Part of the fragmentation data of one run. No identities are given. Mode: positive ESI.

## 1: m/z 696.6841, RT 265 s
Product m/z | INTENSITY
--- | ---
427.8233 | 4
542.7173 | 8
596.8951 | 12
633.9909 | 50
676.8945 | 15
678.1138 | 18
679.3046 | 100

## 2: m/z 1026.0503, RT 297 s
Product m/z | INTENSITY
--- | ---
400.9300 | 8
566.9908 | 5
583.2495 | 23
583.4037 | 5
623.3031 | 5
637.2720 | 5
639.5843 | 7
654.4529 | 6
664.3345 | 6
682.1852 | 6
683.2915 | 4
709.0851 | 4
720.0531 | 5
730.3036 | 7
738.0555 | 9
746.0219 | 7
757.0217 | 11
764.4141 | 12
772.1747 | 8
781.2342 | 22
781.4965 | 41
782.4501 | 32
795.9053 | 5
817.9598 | 8
827.4228 | 100
828.3822 | 62
829.3585 | 19
933.6783 | 7
963.2010 | 8
987.8973 | 8
990.2194 | 5
991.3970 | 7
1005.7001 | 4
1006.5556 | 7
1009.6469 | 5

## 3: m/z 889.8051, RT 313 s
Product m/z | INTENSITY
--- | ---
365.0171 | 7
383.0531 | 98
383.9989 | 39
530.1221 | 8
609.2496 | 7
627.2288 | 100
627.3972 | 9
628.3222 | 30
661.2729 | 19
677.8661 | 6
744.2720 | 5
758.3530 | 6
767.9291 | 6
853.9644 | 4
869.2119 | 6
871.3596 | 12
872.3250 | 6

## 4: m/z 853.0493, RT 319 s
Product m/z | INTENSITY
--- | ---
398.1217 | 18
399.1730 | 5
706.4126 | 100
706.6541 | 7
707.3765 | 42
708.4364 | 12

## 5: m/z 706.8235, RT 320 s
Product m/z | INTENSITY
--- | ---
366.1457 | 4
380.0941 | 6
398.1685 | 51
399.0612 | 10
560.2971 | 100
561.2950 | 33
562.2439 | 8

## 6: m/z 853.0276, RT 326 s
Product m/z | INTENSITY
--- | ---
380.0715 | 5
398.1974 | 21
399.1343 | 10
560.2212 | 7
561.2509 | 5
706.4329 | 100
706.5955 | 10
707.4077 | 45
708.4215 | 8
805.4329 | 5
806.3494 | 7
833.3441 | 4

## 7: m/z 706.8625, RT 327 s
Product m/z | INTENSITY
--- | ---
248.9907 | 7
380.1167 | 11
381.1469 | 10
393.8342 | 8
398.1193 | 33
399.2341 | 26
438.7091 | 6
455.9905 | 9
456.8407 | 25
457.0242 | 8
458.8878 | 9
459.0934 | 6
507.2408 | 6
511.9281 | 7
557.4337 | 10
560.2982 | 100
561.2454 | 40
561.5054 | 31
562.2289 | 10
562.3723 | 8
581.3704 | 15
582.2722 | 6
583.5843 | 6
645.1158 | 6
651.3030 | 11
660.0203 | 7
667.5007 | 7
672.9597 | 10
675.0562 | 9
679.7771 | 6
686.8547 | 6
687.2396 | 20
687.6790 | 10
687.9238 | 21
688.1000 | 6
688.3727 | 9

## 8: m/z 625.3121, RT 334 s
Product m/z | INTENSITY
--- | ---
459.9986 | 11
461.0081 | 5
462.0054 | 8
487.9822 | 100
488.8135 | 8
489.0638 | 22
613.3353 | 4

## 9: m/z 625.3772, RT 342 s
Product m/z | INTENSITY
--- | ---
297.3032 | 9
309.8340 | 15
311.0532 | 6
323.0203 | 8
351.8950 | 6
359.0244 | 22
415.1153 | 30
461.8968 | 28
462.8683 | 8
487.9082 | 100
488.5529 | 25
488.8593 | 33
489.0557 | 51
498.9844 | 12
548.7740 | 7
560.9910 | 18
574.0847 | 9
605.4283 | 38
606.2602 | 20

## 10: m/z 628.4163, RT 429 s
Product m/z | INTENSITY
--- | ---
287.9455 | 8
552.1243 | 8
566.1243 | 4
567.1400 | 6
581.9606 | 4
584.1351 | 7
585.1075 | 11
593.1705 | 6
608.2185 | 8
609.2238 | 5
610.1243 | 100
611.0811 | 40

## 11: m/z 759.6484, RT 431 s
Product m/z | INTENSITY
--- | ---
463.0255 | 21
579.1455 | 6
739.3594 | 7
740.3732 | 6
741.2818 | 100
742.2958 | 37
743.2842 | 5

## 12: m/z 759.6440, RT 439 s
Product m/z | INTENSITY
--- | ---
264.8973 | 12
282.9904 | 9
298.8778 | 25
319.0526 | 9
350.0851 | 16
434.4608 | 9
444.9588 | 10
460.9901 | 10
462.9590 | 23
463.9906 | 9
480.0537 | 7
491.9286 | 6
572.9283 | 6
577.1780 | 14
586.8655 | 23
619.0227 | 7
630.2000 | 7
637.7092 | 7
658.8962 | 7
665.3022 | 8
677.3651 | 9
698.4596 | 14
705.3030 | 7
714.3343 | 13
721.1186 | 11
724.1165 | 7
735.9284 | 10
738.5782 | 11
739.2614 | 70
739.6533 | 6
740.2902 | 32
741.3318 | 100
741.4700 | 15
742.2990 | 64
743.0874 | 10
743.3240 | 25

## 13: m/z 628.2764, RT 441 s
Product m/z | INTENSITY
--- | ---
299.9592 | 8
304.8707 | 8
312.9593 | 7
347.8967 | 8
348.8963 | 7
350.3969 | 8
356.9904 | 11
366.1785 | 12
377.2712 | 8
398.3350 | 11
439.8031 | 7
467.0219 | 13
479.8657 | 6
513.9592 | 6
523.9280 | 18
529.9601 | 18
536.0887 | 11
540.0267 | 7
548.0939 | 37
550.9033 | 11
562.0225 | 18
564.2296 | 24
573.1780 | 11
582.2098 | 9
584.1965 | 15
585.1781 | 8
590.0319 | 16
590.9633 | 8
597.1025 | 60
598.0221 | 14
599.6174 | 12
608.1378 | 100
609.0895 | 22
609.2851 | 20
610.1041 | 98
611.1815 | 16

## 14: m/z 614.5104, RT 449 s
Product m/z | INTENSITY
--- | ---
186.9905 | 7
285.8345 | 5
289.9625 | 13
290.9155 | 4
355.8344 | 4
379.7682 | 9
399.1699 | 4
455.9951 | 20
457.0201 | 9
479.1109 | 6
481.9549 | 6
497.0628 | 5
568.1058 | 10
568.2692 | 4
578.0280 | 7
579.2368 | 13
596.1934 | 100
597.1724 | 31

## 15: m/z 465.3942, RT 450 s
Product m/z | INTENSITY
--- | ---
184.8956 | 63
202.8954 | 32
213.8959 | 4
233.0208 | 5
278.0845 | 10
284.9703 | 100
285.7202 | 5
285.9966 | 11
302.9290 | 62
303.9310 | 19
328.2405 | 14
336.1150 | 6
420.9457 | 9
428.8037 | 9
441.9597 | 7
444.9962 | 14
445.8573 | 4
446.0570 | 11
447.0294 | 39
447.9879 | 22
448.9588 | 8
449.8042 | 20

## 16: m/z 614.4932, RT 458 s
Product m/z | INTENSITY
--- | ---
287.0219 | 39
289.0525 | 21
346.9853 | 5
406.8946 | 11
416.9599 | 75
443.9277 | 24
444.9809 | 100
445.9553 | 5
493.9937 | 33
550.2402 | 29
566.2096 | 39
568.0847 | 24
571.9900 | 14
574.8342 | 18
579.1206 | 14
595.3651 | 14
597.3658 | 15

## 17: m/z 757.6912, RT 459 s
Product m/z | INTENSITY
--- | ---
463.0212 | 14
467.0218 | 4
467.7717 | 6
588.2720 | 5
620.0540 | 5
669.5156 | 5
684.3970 | 5
735.2413 | 5
737.2783 | 10
738.3843 | 4
739.2920 | 100
740.2665 | 50
741.2416 | 9

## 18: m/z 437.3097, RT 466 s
Product m/z | INTENSITY
--- | ---
153.0171 | 7
206.9273 | 11
276.7719 | 32
302.9231 | 100
345.8612 | 7
348.9277 | 26
369.9583 | 10
373.1151 | 9
375.0213 | 36
407.0825 | 10
409.0531 | 28
412.9299 | 81
418.8263 | 20
419.0571 | 28

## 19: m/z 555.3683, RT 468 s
Product m/z | INTENSITY
--- | ---
163.0440 | 8
189.1473 | 4
233.9593 | 5
258.9744 | 100
259.9922 | 12
260.9673 | 16
277.0065 | 18
277.8971 | 5
278.8357 | 8
336.9912 | 5
354.2735 | 6
369.0214 | 4
374.7717 | 5
384.7094 | 10
483.3089 | 4
492.1467 | 7
508.1062 | 15
522.0222 | 4
536.4114 | 11
537.0389 | 14
538.2407 | 7
541.1155 | 5
546.5530 | 4

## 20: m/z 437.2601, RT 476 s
Product m/z | INTENSITY
--- | ---
284.8954 | 7
302.9172 | 100
303.9421 | 40
377.0137 | 37
418.9599 | 14

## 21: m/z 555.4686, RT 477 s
Product m/z | INTENSITY
--- | ---
163.0152 | 21
188.9166 | 21
233.0679 | 10
256.7719 | 8
256.9651 | 7
258.9840 | 100
260.0150 | 42
261.0230 | 28
274.9632 | 8
338.1152 | 5
367.9283 | 5
372.1812 | 5
374.0421 | 4
385.8032 | 8
388.7716 | 4
424.0840 | 5
424.8964 | 4
440.0670 | 14
447.8030 | 8
454.9279 | 4
465.2091 | 6
482.0212 | 4
494.0570 | 6
496.5214 | 6
497.1196 | 7
497.9284 | 8
509.6158 | 6
511.0769 | 7
512.0382 | 7
517.1036 | 11
535.6443 | 7
536.1745 | 10
536.9310 | 21
537.1420 | 31
537.9051 | 24
544.8028 | 8

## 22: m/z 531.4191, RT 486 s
Product m/z | INTENSITY
--- | ---
169.9593 | 8
198.8744 | 4
203.8344 | 4
204.9998 | 5
220.0399 | 16
235.0449 | 43
236.0726 | 18
237.0394 | 19
237.9436 | 9
242.8881 | 20
244.9593 | 5
260.9561 | 16
279.0330 | 6
294.8656 | 7
296.0217 | 6
306.9251 | 51
394.9593 | 6
396.9941 | 22
397.9650 | 15
410.9184 | 100
412.0589 | 11
414.9918 | 12
415.9287 | 11

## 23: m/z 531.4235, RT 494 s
Product m/z | INTENSITY
--- | ---
152.1158 | 47
176.9592 | 39
234.9092 | 79
242.9278 | 32
243.8966 | 50
263.2050 | 7
279.0097 | 41
306.8474 | 55
334.0222 | 9
342.9282 | 55
357.8658 | 73
397.1426 | 100
410.9449 | 31
414.9596 | 26
429.8344 | 52
468.8455 | 69
478.1781 | 24
486.1932 | 21
497.0216 | 24
507.5524 | 21
514.1143 | 15

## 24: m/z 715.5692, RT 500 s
Product m/z | INTENSITY
--- | ---
300.9238 | 6
462.9640 | 29
464.0175 | 10
697.2856 | 100
698.2366 | 26
699.2120 | 5

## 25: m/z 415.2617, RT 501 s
Product m/z | INTENSITY
--- | ---
119.0438 | 100
120.0718 | 5
126.9968 | 12
133.0025 | 14
246.0554 | 5
246.9449 | 12
258.8833 | 6
276.8655 | 7
278.9739 | 4
294.9145 | 17
369.9625 | 5
396.9959 | 11
398.0565 | 9

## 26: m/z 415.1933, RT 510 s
Product m/z | INTENSITY
--- | ---
119.0290 | 100
120.1046 | 9
127.0301 | 13
133.0134 | 16
276.9378 | 14
294.9446 | 16
397.0568 | 8
397.8282 | 5

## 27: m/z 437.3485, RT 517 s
Product m/z | INTENSITY
--- | ---
224.8655 | 53
239.9901 | 17
294.9237 | 6
302.8796 | 100
303.0889 | 21
303.8968 | 26
333.0219 | 25
336.0830 | 17
372.8651 | 20
385.0210 | 13
399.3656 | 25
401.0211 | 9
404.8028 | 19
418.0565 | 25
419.0174 | 7

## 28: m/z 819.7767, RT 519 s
Product m/z | INTENSITY
--- | ---
276.9904 | 7
339.0268 | 13
455.0536 | 7
470.8987 | 8
511.1157 | 17
513.0906 | 14
513.2754 | 9
514.2094 | 10
515.1135 | 63
516.9725 | 18
530.9995 | 17
531.1727 | 11
550.0540 | 7
553.1780 | 8
555.5842 | 8
577.2720 | 8
603.2125 | 6
629.8031 | 7
630.1194 | 7
639.9596 | 7
643.9282 | 7
659.2544 | 100
660.2120 | 35
719.2031 | 33
720.2238 | 22
720.4764 | 7
721.1652 | 12
737.2721 | 11
751.5533 | 31
755.3035 | 10
756.2726 | 7
759.4464 | 9
761.3968 | 11
784.3030 | 6
800.2577 | 9
801.2883 | 16

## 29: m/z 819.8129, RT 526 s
Product m/z | INTENSITY
--- | ---
250.9289 | 79
338.1463 | 30
339.0214 | 24
352.8035 | 39
515.1042 | 100
523.9910 | 37
526.9277 | 41
549.0977 | 47
565.9899 | 28
573.1783 | 30
590.1871 | 82
592.2719 | 79
595.2896 | 100
609.9907 | 46
611.0220 | 97
647.9929 | 33
659.3280 | 59
660.2273 | 96
684.1782 | 66
719.1955 | 50
738.8973 | 53
742.0252 | 64
751.3034 | 45
754.0064 | 27
756.8654 | 28
759.4594 | 75
765.3550 | 54
772.3246 | 70
772.7128 | 35
773.2716 | 34
773.6790 | 31
775.2629 | 33
782.8965 | 44
790.5895 | 54
799.6584 | 41
802.3971 | 50

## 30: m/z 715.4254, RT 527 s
Product m/z | INTENSITY
--- | ---
270.9417 | 13
695.2429 | 100
696.2565 | 37
697.2818 | 48
698.2783 | 7

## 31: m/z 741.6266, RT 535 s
Product m/z | INTENSITY
--- | ---
442.9526 | 4
461.0071 | 13
462.9842 | 4
705.2302 | 12
706.2929 | 7
721.1720 | 6
722.2495 | 6
723.2911 | 100
724.2577 | 34
725.3295 | 6

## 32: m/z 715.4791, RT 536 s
Product m/z | INTENSITY
--- | ---
270.9527 | 4
284.9820 | 7
432.9698 | 9
433.8707 | 4
447.0381 | 12
476.8166 | 4
553.2081 | 5
641.0219 | 4
679.2020 | 8
680.2202 | 5
695.2287 | 45
696.2859 | 34
697.2499 | 100
698.2939 | 44

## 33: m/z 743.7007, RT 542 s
Product m/z | INTENSITY
--- | ---
463.0214 | 40
464.0211 | 11
563.1802 | 5
725.3223 | 100
726.3158 | 35

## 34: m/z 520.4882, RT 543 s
Product m/z | INTENSITY
--- | ---
183.9588 | 100
502.2085 | 75
503.1571 | 15

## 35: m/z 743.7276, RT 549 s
Product m/z | INTENSITY
--- | ---
300.9691 | 7
463.0219 | 36
464.0665 | 9
707.3608 | 6
725.3672 | 100
726.2760 | 39
727.2910 | 5

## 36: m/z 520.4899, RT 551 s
Product m/z | INTENSITY
--- | ---
183.9491 | 37
502.2318 | 100
503.1902 | 31

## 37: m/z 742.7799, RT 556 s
Product m/z | INTENSITY
--- | ---
298.9677 | 13
461.0009 | 43
461.9948 | 13
463.0121 | 5
723.2851 | 100
724.2585 | 40
725.3008 | 21
726.2308 | 4

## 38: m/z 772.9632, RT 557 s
Product m/z | INTENSITY
--- | ---
489.9616 | 7
490.9839 | 6
491.9244 | 100
492.9254 | 36
610.0845 | 5
611.1597 | 5
754.2540 | 44
755.1877 | 18

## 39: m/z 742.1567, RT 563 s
Product m/z | INTENSITY
--- | ---
298.9809 | 11
447.0724 | 5
707.2952 | 14
723.3673 | 60
724.3427 | 24
725.3002 | 100

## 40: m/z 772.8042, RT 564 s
Product m/z | INTENSITY
--- | ---
489.9134 | 10
491.9353 | 100
492.9044 | 25
509.9074 | 19
610.1686 | 42
611.1292 | 27
728.1382 | 6
752.2687 | 4
754.1798 | 36
755.1725 | 11

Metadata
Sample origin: Fungi
Instrument: amaZon X
Preparation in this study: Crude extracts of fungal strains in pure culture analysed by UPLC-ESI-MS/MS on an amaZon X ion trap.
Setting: root endosphere isolate
Material: crude extract of pure fungal culture
Method: UPLC-ESI-MS/MS, amaZon X
Study: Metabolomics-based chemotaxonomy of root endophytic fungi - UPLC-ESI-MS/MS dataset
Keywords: Endophytes, Fungi
